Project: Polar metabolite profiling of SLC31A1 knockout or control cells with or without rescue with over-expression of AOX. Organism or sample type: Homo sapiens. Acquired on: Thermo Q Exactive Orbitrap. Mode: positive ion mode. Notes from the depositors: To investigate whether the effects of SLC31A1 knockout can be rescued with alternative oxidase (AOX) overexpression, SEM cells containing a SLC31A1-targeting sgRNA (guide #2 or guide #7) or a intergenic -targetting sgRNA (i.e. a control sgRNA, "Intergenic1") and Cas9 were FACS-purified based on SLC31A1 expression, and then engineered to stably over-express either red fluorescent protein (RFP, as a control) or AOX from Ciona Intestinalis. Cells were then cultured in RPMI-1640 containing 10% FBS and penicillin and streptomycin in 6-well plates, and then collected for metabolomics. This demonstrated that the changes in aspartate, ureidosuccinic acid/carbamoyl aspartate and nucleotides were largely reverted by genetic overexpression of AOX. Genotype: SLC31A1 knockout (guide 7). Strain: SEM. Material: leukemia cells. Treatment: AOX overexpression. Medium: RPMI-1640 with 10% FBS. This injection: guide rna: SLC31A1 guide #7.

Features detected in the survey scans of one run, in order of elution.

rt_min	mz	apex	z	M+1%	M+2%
13.15	338.071	1.6e5	1	11	-
13.18	343.026	1.0e5	-	-	-
13.21	988.759	4.0e4	-	-	-
13.23	203.103	2.0e5	-	-	-
13.23	411.052	3.8e4	-	-	-
13.28	347.071	1.7e5	1	15	-
13.28	489.086	5.5e4	-	-	-
13.31	988.817	4.1e4	-	-	-
13.31	156.138	3.1e4	-	-	-
13.31	129.018	3.0e4	-	-	-
13.33	258.061	1.1e5	-	-	-
13.33	380.129	6.7e4	-	-	-
13.33	339.102	5.1e4	-	-	-
13.33	660.171	4.0e4	-	-	-
13.33	382.013	3.7e4	-	-	-
13.33	422.035	3.6e4	-	-	-
13.33	214.180	3.5e4	-	-	-
13.33	362.029	3.4e4	-	-	-
13.33	400.053	2.7e4	-	-	-
13.33	166.050	2.7e4	-	-	-
13.36	276.071	2.2e5	1	15	-
13.36	194.045	2.0e5	1	11	-
13.36	366.039	2.0e5	1	12	-
13.36	212.055	1.5e5	-	-	-
13.36	286.055	1.4e5	1	15	-
13.36	456.097	8.3e4	1	23	-
13.36	654.128	4.5e4	-	-	-
13.36	322.060	4.5e4	-	-	-
13.36	425.139	4.5e4	-	-	-
13.36	322.056	4.1e4	-	-	-
13.36	240.050	4.0e4	-	-	-
13.36	441.134	3.2e4	-	-	-
13.36	539.100	2.6e4	-	-	-
13.36	687.104	2.4e4	-	-	-
13.39	176.034	4.2e4	-	-	-
13.39	344.036	3.1e4	-	-	-
13.41	461.054	3.1e4	-	-	-
13.44	388.022	3.8e4	-	-	-
13.46	503.064	5.0e4	-	-	-
13.46	438.086	2.9e4	-	-	-
13.49	481.081	7.9e4	-	-	-
13.49	193.144	3.7e4	-	-	-
13.49	443.094	2.8e4	-	-	-
13.49	443.043	2.5e4	-	-	-
13.51	246.181	1.1e5	-	-	-
13.51	710.359	2.5e4	-	-	-
13.54	84.081	3.0e4	-	-	-
13.57	147.113	3.3e5	-	-	-
13.57	154.124	9.4e4	-	-	-
13.57	136.100	4.9e4	-	-	-
13.57	154.130	2.6e4	-	-	-
13.59	142.086	2.5e4	-	-	-
13.62	90.094	3.7e4	-	-	-
13.64	199.091	4.1e4	-	-	-
13.67	393.003	4.5e4	-	-	-
13.67	270.148	2.6e4	-	-	-
13.70	349.039	8.1e4	-	-	-
13.70	412.071	6.2e4	-	-	-
13.70	386.995	4.3e4	-	-	-
13.70	714.805	3.8e4	-	-	-
13.70	193.002	3.6e4	-	-	-
13.70	394.096	2.6e4	-	-	-
13.72	366.065	3.7e5	1	13	-
13.72	371.021	1.6e5	-	-	-
13.75	174.205	2.6e4	-	-	-
13.77	714.889	3.0e4	-	-	-
13.77	432.097	2.8e4	-	-	-
13.77	331.029	2.7e4	-	-	-
13.88	779.513	7.4e4	-	-	-
13.88	281.029	3.8e4	-	-	-
13.90	396.075	3.2e4	-	-	-
13.93	343.026	8.4e4	-	-	-
13.93	714.638	6.4e4	-	-	-
13.93	321.044	5.1e4	-	-	-
13.93	779.695	4.0e4	-	-	-
13.93	565.062	3.3e4	-	-	-
13.95	560.107	6.9e4	1	28	-
13.95	185.118	5.3e4	-	-	-
13.95	401.031	4.8e4	-	-	-
13.98	70.065	1.4e5	-	-	-
13.98	175.058	7.1e4	-	-	-
13.98	779.785	4.4e4	-	-	-
14.01	857.362	2.9e4	-	-	-
14.03	175.180	1.2e5	-	-	-
14.03	175.108	8.6e4	-	-	-
14.03	627.117	5.3e4	-	-	-
14.03	158.118	2.5e4	-	-	-
14.06	130.098	3.2e5	-	-	-
14.06	70.065	1.9e5	-	-	-
14.06	75.075	6.5e4	-	-	-
14.06	714.722	5.8e4	-	-	-
14.06	185.134	4.9e4	-	-	-
14.06	218.186	4.4e4	-	-	-
14.06	714.889	4.2e4	-	-	-
14.06	311.179	4.0e4	-	-	-
14.06	150.027	4.0e4	-	-	-
14.06	828.252	3.3e4	-	-	-
14.06	73.063	3.3e4	-	-	-
14.06	290.269	3.1e4	-	-	-
14.06	136.076	2.5e4	-	-	-
14.06	186.149	2.5e4	-	-	-
14.08	167.104	9.6e4	-	-	-
14.08	175.129	9.0e4	-	-	-
14.08	175.059	8.7e4	-	-	-
14.08	175.182	8.5e4	-	-	-
14.08	253.096	7.7e4	-	-	-
14.08	779.421	4.9e4	-	-	-
14.08	213.075	4.3e4	-	-	-
14.08	391.051	3.1e4	-	-	-
14.08	175.103	3.0e4	-	-	-
14.08	235.057	2.9e4	-	-	-
14.08	175.136	2.7e4	-	-	-
14.11	175.111	2.7e5	-	-	-
14.11	219.083	1.4e5	-	-	-
14.11	175.057	1.1e5	-	-	-
14.11	187.131	5.3e4	-	-	-
14.11	175.106	4.9e4	-	-	-
14.11	709.786	3.9e4	-	-	-
14.11	175.144	3.6e4	-	-	-
14.11	185.060	3.2e4	-	-	-
14.11	122.084	3.0e4	-	-	-
14.11	185.138	2.8e4	-	-	-
14.11	147.055	2.7e4	-	-	-
14.13	88.076	3.6e5	-	-	-
14.13	184.130	1.6e5	-	-	-
14.13	207.109	1.3e5	-	-	-
14.13	157.108	5.8e4	-	-	-
14.13	484.092	3.0e4	-	-	-
14.13	74.023	3.0e4	-	-	-
14.13	219.109	3.0e4	-	-	-
14.16	152.047	1.7e5	-	-	-
14.16	138.105	1.2e5	-	-	-
14.16	828.419	4.0e4	-	-	-
14.16	179.091	3.8e4	-	-	-
14.16	110.060	3.8e4	-	-	-
14.16	256.175	3.0e4	-	-	-
14.16	172.097	2.8e4	-	-	-
14.16	193.134	2.7e4	-	-	-
14.16	211.169	2.6e4	-	-	-
14.19	175.112	2.3e5	-	-	-
14.19	175.131	5.1e4	-	-	-
14.19	229.091	4.4e4	-	-	-
14.19	185.194	3.5e4	-	-	-
14.21	163.071	9.5e4	-	-	-
14.21	207.018	3.9e4	-	-	-
14.21	158.081	3.5e4	-	-	-
14.21	221.003	2.5e4	-	-	-
14.24	714.554	4.8e4	-	-	-
14.24	212.165	3.1e4	-	-	-
14.26	170.118	4.4e4	-	-	-
14.26	521.063	2.7e4	-	-	-
14.29	228.232	3.5e4	-	-	-
14.29	141.066	3.3e4	-	-	-
14.29	222.112	2.8e4	-	-	-
14.34	160.097	2.8e4	-	-	-
14.34	155.107	2.8e4	-	-	-
14.34	628.131	2.7e4	-	-	-
14.37	509.076	2.8e4	-	-	-
14.39	531.059	5.1e4	1	27	-
14.42	526.104	8.1e4	1	29	-
14.42	140.986	2.6e4	-	-	-
14.42	73.065	2.5e4	-	-	-
14.47	189.135	7.1e4	-	-	-
14.47	248.124	4.3e4	-	-	-
14.50	419.061	5.1e4	-	-	-
14.60	491.065	2.6e4	-	-	-
14.70	456.937	6.8e4	-	-	-
14.73	828.084	2.8e4	-	-	-
14.78	257.933	4.9e4	-	-	-
14.78	343.026	2.5e4	-	-	-
14.81	190.119	5.3e4	-	-	-
14.81	165.068	2.5e4	-	-	-
14.99	505.063	5.1e4	-	-	-
14.99	227.184	3.1e4	-	-	-
15.04	221.113	5.2e4	-	-	-
15.09	552.101	3.2e4	-	-	-
15.14	498.109	6.9e4	1	25	-
15.17	284.197	3.9e4	-	-	-
15.17	503.064	2.5e4	-	-	-
15.20	261.121	2.6e4	-	-	-
15.25	129.066	5.3e4	-	-	-
15.25	710.216	3.6e4	-	-	-
15.30	277.200	2.5e4	-	-	-
15.40	241.155	3.9e4	-	-	-
15.43	172.133	1.0e5	1	11	-
15.51	191.164	2.7e4	-	-	-
15.56	154.044	6.0e4	-	-	-
15.56	119.082	3.1e4	-	-	-
15.66	220.925	3.0e4	-	-	-
15.84	234.077	6.2e4	-	-	-
15.84	166.064	3.7e4	-	-	-
15.87	294.227	3.2e4	-	-	-
15.87	371.314	3.1e4	-	-	-
15.95	206.114	8.2e4	-	-	-
16.00	236.124	4.6e4	-	-	-
16.03	552.102	4.1e4	-	-	-
16.08	139.018	8.4e4	-	-	-
16.21	400.886	5.4e4	-	-	-
16.21	266.134	2.5e4	-	-	-
16.28	353.955	3.7e4	-	-	-
16.31	146.092	1.5e5	-	-	-
16.31	162.087	6.1e4	-	-	-
16.39	280.983	5.5e4	-	-	-
16.39	370.981	3.1e4	-	-	-
16.44	138.091	5.6e4	-	-	-
16.44	177.106	4.8e4	-	-	-
16.49	182.078	6.7e4	-	-	-
16.54	293.989	2.9e4	-	-	-
16.54	710.215	2.8e4	-	-	-
16.62	274.994	9.0e4	-	-	-
16.62	367.093	3.4e4	-	-	-
16.65	346.981	4.5e4	-	-	-
16.67	163.071	1.4e5	-	-	-
16.67	304.899	4.0e4	-	-	-
16.67	334.960	3.9e4	-	-	-
16.75	293.005	5.6e4	-	-	-
16.75	440.942	4.6e4	-	-	-
16.83	97.991	3.1e4	-	-	-
16.83	575.086	3.1e4	-	-	-
16.86	180.045	1.0e5	-	-	-
16.86	298.994	3.7e4	-	-	-
16.88	322.909	6.1e4	-	-	-
16.88	311.944	3.5e4	-	-	-
16.93	710.073	2.8e4	-	-	-
16.96	352.971	4.1e4	-	-	-
16.96	233.968	2.6e4	-	-	-
16.99	158.165	1.3e5	-	-	-
17.01	390.877	3.9e4	-	-	-
17.04	221.017	7.6e4	-	-	-
17.04	208.154	4.9e4	-	-	-
17.04	256.984	4.0e4	-	-	-
17.04	335.944	3.2e4	-	-	-
17.06	375.936	9.9e4	-	-	-
17.06	352.936	2.4e4	-	-	-
17.09	197.017	1.0e5	-	-	-
17.12	273.960	5.9e4	-	-	-
17.17	278.903	4.3e4	-	-	-
17.17	163.075	4.1e4	-	-	-
17.17	160.901	2.6e4	-	-	-
17.19	239.028	5.3e4	-	-	-
17.19	165.079	3.6e4	-	-	-
17.22	215.028	2.7e4	-	-	-
17.25	351.936	1.3e5	-	-	-
17.25	378.900	6.8e4	-	-	-
17.27	89.107	1.6e5	-	-	-
17.27	198.001	5.6e4	-	-	-
17.27	250.994	2.7e4	-	-	-
17.30	165.094	3.8e4	-	-	-
17.30	140.959	3.7e4	-	-	-
17.30	828.253	2.6e4	-	-	-
17.30	376.899	2.4e4	-	-	-
17.32	418.892	5.5e4	-	-	-
17.35	297.959	9.3e4	-	-	-
17.38	374.902	2.4e5	1	17	-
17.38	143.040	1.7e5	-	-	-
17.38	135.077	8.1e4	-	-	-
17.38	244.933	4.6e4	-	-	-
17.38	166.084	3.6e4	-	-	-
17.38	218.936	3.0e4	-	-	-
17.38	217.107	3.0e4	-	-	-
17.38	78.956	2.5e4	-	-	-
17.40	72.081	1.5e5	-	-	-
17.40	315.970	9.0e4	-	-	-
17.40	393.946	8.8e4	-	-	-
17.40	344.891	3.8e4	-	-	-
17.40	165.093	2.6e4	-	-	-
17.43	452.880	9.0e4	-	-	-
17.43	438.840	7.4e4	1	22	-
17.43	142.948	5.9e4	-	-	-
17.43	165.081	4.2e4	-	-	-
17.46	219.983	3.2e4	-	-	-
17.46	196.980	2.4e4	-	-	-
17.48	161.050	1.6e5	-	-	-
17.48	119.040	4.3e4	-	-	-
17.48	137.050	3.8e4	-	-	-
17.48	165.081	3.7e4	-	-	-
17.48	237.993	3.7e4	-	-	-
17.51	296.925	1.5e5	-	-	-
17.51	179.061	7.2e4	-	-	-
17.51	378.874	5.7e4	-	-	-
17.51	422.866	5.5e4	-	-	-
17.51	184.920	4.7e4	-	-	-
17.51	167.091	4.5e4	-	-	-
17.51	400.855	3.8e4	-	-	-
17.51	203.956	3.6e4	-	-	-
17.51	300.884	3.0e4	-	-	-
17.51	460.823	2.5e4	-	-	-
17.51	440.874	2.4e4	-	-	-
17.53	218.949	7.3e4	-	-	-
17.53	186.944	6.9e4	-	-	-
17.53	362.897	6.5e4	-	-	-
17.53	226.937	6.3e4	-	-	-
17.53	300.897	5.3e4	-	-	-
17.53	202.922	5.2e4	-	-	-
17.53	202.934	4.6e4	-	-	-
17.53	266.915	4.0e4	-	-	-
17.53	444.848	3.3e4	-	-	-
17.53	308.885	2.9e4	-	-	-
17.53	204.923	2.8e4	-	-	-
17.53	528.830	2.5e4	-	-	-
17.56	250.892	1.0e5	-	-	-
17.56	356.855	6.3e4	-	-	-
17.56	396.847	4.7e4	-	-	-
17.56	266.897	4.5e4	-	-	-
17.56	268.893	4.2e4	-	-	-
17.56	462.819	3.8e4	-	-	-
17.56	322.879	3.5e4	-	-	-
17.56	452.321	3.4e4	-	-	-
17.56	374.856	2.6e4	-	-	-
17.59	398.871	3.0e4	-	-	-
17.59	710.073	2.9e4	-	-	-
17.59	240.931	2.7e4	-	-	-
17.59	568.782	2.6e4	-	-	-
17.61	191.128	1.7e5	-	-	-
17.61	279.159	8.6e4	-	-	-
17.61	199.169	2.5e4	-	-	-
17.64	208.060	3.2e4	-	-	-
17.69	896.281	3.6e4	-	-	-
17.71	146.165	2.6e5	-	-	-
17.71	327.007	1.8e5	-	-	-
17.79	128.931	1.1e5	-	-	-
17.81	128.940	2.2e5	-	-	-
17.81	484.895	1.6e5	-	-	-
17.83	84.963	2.9e5	-	-	-
17.83	709.778	2.7e5	-	-	-
17.83	888.735	2.4e5	-	-	-
17.83	792.288	2.0e5	-	-	-
17.83	73.196	1.0e5	-	-	-
17.86	885.790	3.6e5	-	-	-
17.86	572.804	3.5e5	-	-	-
17.86	168.938	2.4e5	-	-	-
17.86	298.922	2.1e5	-	-	-
17.86	168.940	1.5e5	-	-	-
17.86	91.420	1.2e5	-	-	-
17.88	656.799	4.0e5	-	-	-
17.88	801.809	3.6e5	-	-	-
17.88	812.300	3.3e5	2	79	-
17.88	771.776	3.0e5	-	-	-
17.88	705.833	2.6e5	-	-	-
17.88	779.825	2.0e5	-	-	-
17.88	789.815	2.0e5	-	-	-
17.88	876.271	1.9e5	-	-	-
17.88	991.255	1.7e5	-	-	-
17.88	82.089	1.6e5	-	-	-
17.88	728.818	1.6e5	-	-	-
17.88	834.283	1.4e5	-	-	-
17.88	70.753	1.4e5	-	-	-
17.88	663.845	1.4e5	-	-	-
17.88	226.905	1.3e5	-	-	-
17.88	696.844	1.3e5	-	-	-
17.88	342.895	1.3e5	-	-	-
17.88	731.747	1.1e5	-	-	-
17.91	128.963	3.7e5	-	-	-
17.91	123.055	3.4e5	-	-	-
17.91	855.757	3.3e5	-	-	-
17.91	315.936	3.2e5	-	-	-
17.91	659.775	3.1e5	-	-	-
17.91	667.790	3.0e5	-	-	-
17.91	637.792	3.0e5	-	-	-
17.91	249.965	2.5e5	-	-	-
17.91	739.309	2.4e5	-	-	-
17.91	532.834	1.8e5	-	-	-
17.91	332.869	1.8e5	-	-	-
17.91	717.327	1.7e5	-	-	-
17.91	781.798	1.6e5	-	-	-
17.91	77.642	1.5e5	-	-	-
17.91	73.196	1.3e5	-	-	-
17.91	88.978	1.2e5	-	-	-
17.91	75.199	8.5e4	-	-	-
17.93	645.807	3.9e5	-	-	-
17.93	426.867	3.4e5	-	-	-
17.93	466.886	2.9e5	-	-	-
17.93	234.824	2.8e5	-	-	-
17.93	697.316	2.6e5	-	-	-
17.93	718.829	2.5e5	-	-	-
17.93	72.758	2.3e5	-	-	-
17.93	70.315	2.1e5	-	-	-
17.93	655.328	2.0e5	-	-	-
17.93	274.792	2.0e5	-	-	-
17.93	75.200	1.8e5	-	-	-
17.93	751.766	1.8e5	-	-	-
17.93	708.307	1.7e5	-	-	-
17.93	831.806	1.5e5	-	-	-
17.93	378.878	1.4e5	-	-	-
17.96	550.839	3.2e5	-	-	-
17.96	813.770	3.0e5	-	-	-
17.96	740.781	2.8e5	-	-	-
17.96	104.992	2.6e5	-	-	-
17.96	292.876	2.5e5	-	-	-
17.96	302.904	2.4e5	-	-	-
17.96	854.287	2.3e5	-	-	-
17.96	750.295	2.2e5	2	69	-
17.96	550.871	2.1e5	-	-	-
17.96	759.816	2.0e5	-	-	-
17.96	700.762	1.9e5	-	-	-
17.96	634.847	1.8e5	-	-	-
17.96	82.089	1.6e5	-	-	-
17.96	100.752	1.2e5	-	-	-
17.96	107.641	1.1e5	-	-	-
17.96	98.309	1.1e5	-	-	-
